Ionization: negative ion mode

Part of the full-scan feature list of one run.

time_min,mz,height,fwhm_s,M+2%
0.71,500.915,3.1e2,3,74
0.71,616.895,9.9e1,3,-
0.71,418.891,9.5e1,4,-
0.71,387.939,9.4e1,3,-
0.71,290.932,8.2e1,4,-
0.71,504.910,7.4e1,3,-
0.71,648.844,5.4e1,3,-
0.71,146.958,5.4e1,4,-
0.72,272.954,7.0e2,5,37
0.72,288.933,4.4e2,4,-
0.72,114.986,3.0e2,4,-
0.72,402.912,3.0e2,4,39
0.72,516.890,2.9e2,4,54
0.72,174.954,2.4e2,5,-
0.72,386.938,2.2e2,4,-
0.72,630.871,1.4e2,3,-
0.72,503.909,1.0e2,2,-
0.72,631.871,9.3e1,3,-
0.72,614.894,8.6e1,3,-
0.72,746.840,7.2e1,2,-
0.72,519.877,7.1e1,3,-
0.72,115.987,5.7e1,3,-
0.73,130.974,9.8e1,3,-
0.73,617.887,6.9e1,4,-
0.74,116.986,6.1e1,4,-
0.76,158.975,7.4e2,6,21
0.76,326.899,5.7e2,2,-
0.77,242.937,6.7e2,2,-
0.77,190.927,5.8e1,2,-
0.78,380.838,1.1e3,3,-
0.78,548.759,9.7e2,3,-
0.78,464.799,9.4e2,3,-
0.78,632.720,7.7e2,3,-
0.78,716.680,7.3e2,2,-
0.78,800.641,6.6e2,3,-
0.78,884.604,4.7e2,3,-
0.78,550.756,4.7e2,3,-
0.78,634.722,4.5e2,2,-
0.78,802.641,4.3e2,3,-
0.78,718.680,4.3e2,3,-
0.78,970.564,3.6e2,2,-
0.78,382.840,3.3e2,3,-
0.78,968.561,3.2e2,3,-
0.78,280.906,1.5e2,2,-
0.78,532.786,1.4e2,2,-
0.78,636.724,1.1e2,2,-
0.78,214.918,9.9e1,3,-
0.78,1472.312,9.9e1,3,-
0.79,212.919,4.4e2,4,-
0.79,466.800,2.4e2,3,-
0.79,112.985,2.0e2,3,-
0.79,296.880,1.0e3,4,-
0.79,806.599,9.2e2,2,-
0.79,808.596,7.2e2,2,-
0.79,722.637,6.6e2,2,-
0.79,638.677,6.0e2,2,-
0.79,554.718,5.3e2,3,-
0.79,974.521,4.4e2,2,-
0.79,980.486,3.2e2,2,-
0.79,556.717,2.3e2,2,-
0.79,1062.480,1.6e2,2,-
0.80,128.956,2.9e3,3,-
0.80,470.758,6.4e2,2,-
0.80,386.799,6.3e2,2,-
0.80,728.601,4.4e2,2,-
0.80,130.958,2.9e2,3,-
0.80,424.984,7.7e1,3,-
0.80,129.963,7.6e1,3,-
0.80,508.944,5.3e1,3,-
0.81,257.064,3.0e2,3,-
0.81,1634.250,5.2e1,3,-
0.82,173.101,7.7e2,3,-
0.82,131.080,2.3e2,4,-
0.83,131.044,5.5e2,2,-
0.84,145.057,1.2e3,2,-
0.84,333.057,2.4e2,5,-
0.84,127.050,2.2e2,2,-
0.84,170.900,1.2e2,2,-
0.85,208.055,3.5e2,2,-
0.85,504.759,1.7e2,2,-
0.85,135.921,1.7e2,2,-
0.85,640.688,1.4e2,2,-
0.85,128.034,1.0e2,4,-
0.85,350.822,9.6e1,2,-
0.85,245.040,6.0e2,3,-
0.85,197.915,2.7e2,5,-
0.85,232.895,1.7e2,3,-
0.85,259.020,1.3e2,6,-
0.85,333.850,9.1e1,2,-
0.85,507.728,8.1e1,2,-
0.85,570.733,7.0e1,2,-
0.85,472.749,6.4e1,3,-
0.87,102.055,5.8e1,4,-
0.88,353.087,1.1e2,4,-
0.88,165.040,8.1e1,5,-
0.89,602.997,1.3e2,4,-
0.90,513.115,2.7e2,3,-
0.90,478.136,1.4e2,3,-
0.90,279.050,1.1e2,2,-
0.90,135.028,7.2e1,4,-
0.91,318.738,1.2e2,4,-
0.92,565.040,5.4e2,14,-
0.92,316.735,3.0e2,3,-
0.92,126.905,1.1e2,4,-
0.93,606.061,2.0e2,5,-
0.93,262.054,1.4e2,3,-
0.93,267.071,8.8e1,3,-
0.93,535.029,6.1e1,5,-
0.94,404.098,1.3e3,3,-
0.94,819.138,2.6e2,3,-
0.94,441.080,2.3e2,3,-
0.94,955.079,1.3e2,4,-
0.94,378.087,1.1e2,4,-
0.94,1262.211,9.9e1,3,-
0.94,821.148,8.4e1,3,-
0.94,194.933,8.3e1,5,-
0.94,640.085,6.6e1,3,-
0.94,135.921,5.5e1,2,-
0.95,439.071,3.7e3,2,-
0.95,601.123,2.0e3,3,-
0.95,422.017,1.8e3,2,-
0.95,566.147,1.4e3,3,-
0.95,175.020,1.1e3,3,-
0.95,440.083,5.9e2,2,-
0.95,1161.258,5.3e2,2,31
0.95,242.075,5.0e2,2,-
0.95,683.215,4.3e2,3,-
0.95,782.193,4.1e2,2,-
0.95,337.074,3.9e2,3,-
0.95,424.021,3.4e2,2,-
0.95,1123.304,3.1e2,2,-
0.95,778.150,3.1e2,2,-
0.95,423.027,2.9e2,3,-
0.95,437.043,2.7e2,3,-
0.95,1503.368,2.7e2,2,-
0.95,379.078,2.7e2,4,-
0.95,209.064,2.5e2,3,-
0.95,917.124,2.5e2,4,-
0.95,540.044,2.3e2,3,-
0.95,679.185,2.2e2,2,-
0.95,944.244,2.0e2,3,-
0.95,179.053,1.9e2,4,-
0.95,845.268,1.7e2,2,-
0.95,1004.208,1.7e2,2,-
0.95,531.114,1.4e2,2,-
0.95,541.129,1.4e2,3,-
0.95,390.049,1.4e2,2,-
0.95,452.031,1.4e2,2,-
0.95,581.141,1.2e2,3,-
0.95,643.165,1.2e2,3,-
0.95,224.066,1.0e2,2,-
0.95,570.052,7.0e1,3,-
0.95,720.124,6.9e1,4,-
0.95,146.045,6.2e1,4,-
0.95,1298.187,6.1e1,3,-
0.96,436.033,1.5e3,2,-
0.96,503.156,4.5e2,3,-
0.96,115.001,3.9e2,5,-
0.96,575.007,2.2e2,3,-
0.96,189.004,1.9e2,2,-
0.96,760.073,1.1e2,3,-
0.96,323.028,9.3e1,4,-
0.96,176.029,8.7e1,4,-
0.96,557.954,8.2e1,3,-
0.96,955.068,7.8e1,3,-
0.96,310.946,6.7e1,4,-
0.96,653.059,6.7e1,2,-
0.96,341.103,9.3e2,4,5
0.96,535.036,6.4e1,9,-
0.96,306.073,5.9e1,2,-
0.98,133.012,2.9e2,9,-
0.98,710.936,8.2e1,5,-
0.99,612.956,6.9e1,7,-
1.00,232.886,1.7e2,6,-
1.01,566.046,8.6e1,6,-
1.04,602.998,6.9e1,7,-
1.05,388.037,1.4e2,9,-
1.07,142.996,7.1e1,10,-
1.17,503.154,2.7e2,5,-
1.23,344.032,8.0e1,10,-
1.31,424.018,2.6e2,2,-
1.31,423.027,2.2e2,3,-
1.35,337.075,2.0e2,6,-
1.35,390.043,1.5e2,6,-
1.36,565.034,6.9e1,6,-
1.40,361.025,6.0e1,5,-
1.40,756.003,6.0e1,13,-
1.41,581.141,7.9e1,5,-
1.41,718.017,5.7e1,7,-
1.42,359.021,5.3e2,13,-
1.42,757.002,6.6e1,4,-
1.44,360.016,4.7e2,14,-
1.44,1024.146,6.1e1,8,-
1.44,457.962,5.3e1,6,-
1.45,703.056,1.2e2,9,-
1.45,1024.127,5.5e1,9,-
1.46,705.051,5.4e1,7,-
1.47,344.030,1.2e2,10,-
1.47,254.077,1.1e2,8,-
1.47,210.088,6.3e1,6,-
1.48,306.071,6.2e2,7,-
1.48,272.087,1.8e2,8,-
1.48,667.078,9.9e1,6,-
1.48,128.033,7.3e1,8,-
1.48,143.044,7.0e1,8,-
1.48,665.103,5.9e1,7,-
1.49,666.063,1.3e2,7,-
1.49,179.044,5.9e1,6,-
1.49,457.953,5.4e1,5,-
1.51,390.030,7.5e1,6,-
1.53,540.046,3.0e2,6,-
1.63,436.034,8.8e2,8,19
1.68,739.028,5.5e1,6,-
1.69,358.008,2.6e3,24,-
1.69,755.009,3.0e2,10,34
1.69,526.941,1.1e2,7,-
1.70,360.020,6.6e2,12,-
1.70,361.028,9.1e1,9,-
1.71,359.025,7.5e2,12,-
1.71,259.012,6.0e1,9,-
1.72,769.963,7.1e1,9,-
1.75,388.030,9.9e2,9,14
1.88,763.207,2.8e2,3,24
1.89,427.137,1.1e3,4,-
1.89,428.146,2.0e2,4,-
1.89,481.061,6.9e1,4,-
1.89,764.196,6.2e1,5,-
1.89,611.133,1.4e3,4,15
1.89,665.060,1.4e2,4,-
1.89,649.087,7.8e1,5,-
1.89,399.156,5.6e1,3,-
1.90,664.055,1.2e2,3,-
1.91,513.141,1.3e2,5,-
1.91,1339.397,5.6e1,6,-
1.97,515.156,1.2e2,3,-
1.98,645.180,1.2e2,4,-
1.99,763.206,2.5e2,4,-
2.01,450.046,1.9e3,4,18
2.02,647.194,1.3e2,4,-
2.02,386.052,5.7e1,5,-
2.06,685.181,8.6e1,4,-
2.11,645.176,1.0e2,5,-
2.12,402.053,6.8e1,4,-
2.13,559.180,2.8e2,3,8
2.15,392.010,5.2e1,5,-
2.19,340.124,1.0e2,3,-
2.20,436.038,8.2e1,5,-
2.22,303.070,7.7e1,2,-
2.22,137.009,5.3e1,9,-
2.24,785.037,1.4e2,7,-
2.24,719.042,5.4e1,7,-
2.25,895.964,8.4e1,6,-
2.26,1515.137,8.6e1,3,-
2.26,1156.080,8.1e1,6,-
2.27,745.077,6.4e3,4,21
2.27,451.989,6.4e3,3,-
2.27,373.015,3.9e3,4,-
2.27,374.019,3.8e3,4,-
2.27,825.038,2.4e3,3,28
2.27,372.322,1.5e3,4,-
2.27,665.127,1.0e3,4,20
2.27,453.992,9.3e2,4,7
2.27,130.030,8.9e2,5,6
2.27,453.000,7.7e2,4,-
2.27,373.257,7.2e2,3,-
2.27,1118.131,6.9e2,4,45
2.27,531.953,5.9e2,4,23
2.27,1198.089,4.0e2,3,49
2.27,320.956,2.1e2,4,-
2.27,534.092,2.0e2,5,-
2.27,749.082,1.8e2,3,-
2.27,195.031,1.8e2,4,-
2.27,1571.128,1.6e2,4,69
2.27,614.046,1.5e2,4,-
2.27,194.010,1.2e2,5,-
2.27,829.034,1.2e2,4,-
2.27,1135.156,1.1e2,5,41
2.27,878.958,9.9e1,5,-
2.27,1652.096,7.7e1,2,67
2.27,842.068,5.3e1,4,-
2.27,372.632,2.8e3,4,-
2.27,372.484,2.7e3,5,-
2.27,372.886,8.2e2,3,-
2.27,259.008,7.4e2,5,-
2.27,374.593,7.0e2,5,-
2.27,373.606,4.7e2,3,-
2.27,904.995,4.2e2,3,-
2.27,240.999,4.0e2,5,-
2.27,274.986,3.6e2,5,-
2.27,290.984,2.6e2,4,17
2.27,209.989,1.8e2,5,-
2.27,373.427,1.6e2,3,-
2.27,877.947,9.8e1,5,-
2.27,1493.182,8.9e1,3,-
2.27,1544.101,8.7e1,5,-
2.27,1215.111,6.9e1,4,-
2.27,373.661,6.7e1,4,-
2.27,338.968,5.7e1,4,-
2.27,289.946,5.2e1,5,-
2.27,1624.061,5.2e1,4,-
2.28,1278.055,1.5e2,3,-
2.28,227.020,1.3e2,6,-
2.28,790.140,1.1e2,6,-
2.28,376.049,8.9e1,4,-
2.28,470.010,8.2e1,4,-
2.28,1252.020,7.7e1,5,-
2.28,260.016,7.4e1,5,-
2.28,261.014,7.0e1,5,-
2.28,1251.002,7.0e1,4,-
2.28,879.946,5.2e1,3,-
2.29,1144.100,6.1e1,5,-
2.30,1172.049,9.6e2,6,49
2.30,1171.043,6.1e2,5,-
2.30,1176.053,1.7e2,6,-
2.30,1170.065,7.2e1,4,-
2.31,797.994,9.6e2,7,-
2.31,767.068,3.1e2,7,-
2.31,1142.099,1.5e2,6,-
2.31,896.964,7.9e1,4,-
2.31,796.008,7.7e1,5,-
2.32,1282.202,2.6e2,2,52
2.32,799.995,2.2e2,7,-
2.32,718.037,1.7e2,4,-
2.32,784.044,1.2e2,7,-
2.32,771.048,7.8e1,6,-
2.33,909.153,3.7e2,2,26
2.33,248.844,7.5e1,3,-
2.34,470.961,1.5e2,5,15
2.34,536.105,1.5e2,3,-
2.35,470.954,1.4e2,4,16
2.35,1069.212,8.3e1,2,-
2.38,418.079,5.3e2,3,15
2.39,464.056,2.8e3,2,-
2.39,466.066,6.5e2,4,-
2.39,465.069,6.3e2,3,-
2.39,562.982,5.3e1,3,-
2.42,224.052,5.1e2,3,-
2.42,163.038,1.1e2,3,-
2.44,208.058,1.6e2,3,-
2.45,342.090,6.9e1,2,-
2.47,303.069,2.5e2,3,-
2.47,401.987,5.6e1,3,-
2.53,374.043,1.3e2,4,-
2.57,1244.032,6.1e1,3,-
2.58,408.014,3.1e3,3,-
2.58,813.058,1.0e3,3,35
2.58,406.499,1.0e3,3,-
2.58,485.983,8.3e2,3,22
2.58,865.967,5.8e2,3,33
2.58,1274.013,4.5e2,3,-
2.58,1276.011,2.6e2,2,-
2.58,835.041,2.3e2,3,100
2.58,851.016,2.0e2,5,48
2.58,406.332,1.6e2,2,-
2.58,733.106,1.5e2,4,27
2.58,259.010,1.5e2,4,-
2.58,786.016,1.2e2,3,-
2.58,817.052,5.3e1,2,-
2.59,406.633,1.3e3,3,-
2.59,409.037,2.9e2,3,-
2.59,164.021,9.7e1,3,-
2.59,479.034,8.9e1,4,-
2.59,858.115,7.5e1,4,-
2.59,839.015,6.9e1,2,-
2.59,290.978,6.4e1,4,-
2.59,964.941,6.0e1,2,-
2.60,422.021,4.8e2,7,-
2.60,504.943,1.6e2,4,-
2.66,684.055,3.7e2,3,18
2.66,631.143,1.5e2,3,-
2.66,382.099,1.1e2,3,-
2.66,373.038,8.5e1,5,-
2.66,341.092,5.5e1,3,-
2.66,708.177,5.2e1,4,-
2.67,316.072,6.3e2,3,-
2.67,414.990,1.4e2,3,-
2.67,413.985,1.3e2,3,-
2.67,153.015,8.1e1,3,-
2.67,152.009,7.6e1,3,-
2.68,374.050,6.3e2,3,12
2.69,466.049,1.2e2,3,-
2.69,322.092,9.0e1,3,-
2.70,450.052,3.0e2,3,-
2.70,635.165,6.9e1,2,-
2.73,727.185,5.3e1,2,-
2.77,635.173,5.8e1,3,-
2.77,138.054,1.2e2,4,-
2.80,504.080,1.2e2,4,-
2.80,137.007,5.2e1,43,-
2.82,495.070,9.6e1,3,-
2.83,572.077,1.5e2,3,-
2.83,404.001,1.4e2,3,-
2.85,791.077,1.2e2,3,-
2.87,480.074,2.7e3,3,-
2.87,414.084,4.3e2,3,-
2.87,481.089,3.4e2,3,-
2.87,957.173,3.1e2,3,-
2.87,576.996,3.0e2,4,-
2.87,1010.086,2.5e2,2,-
2.87,482.083,1.9e2,3,-
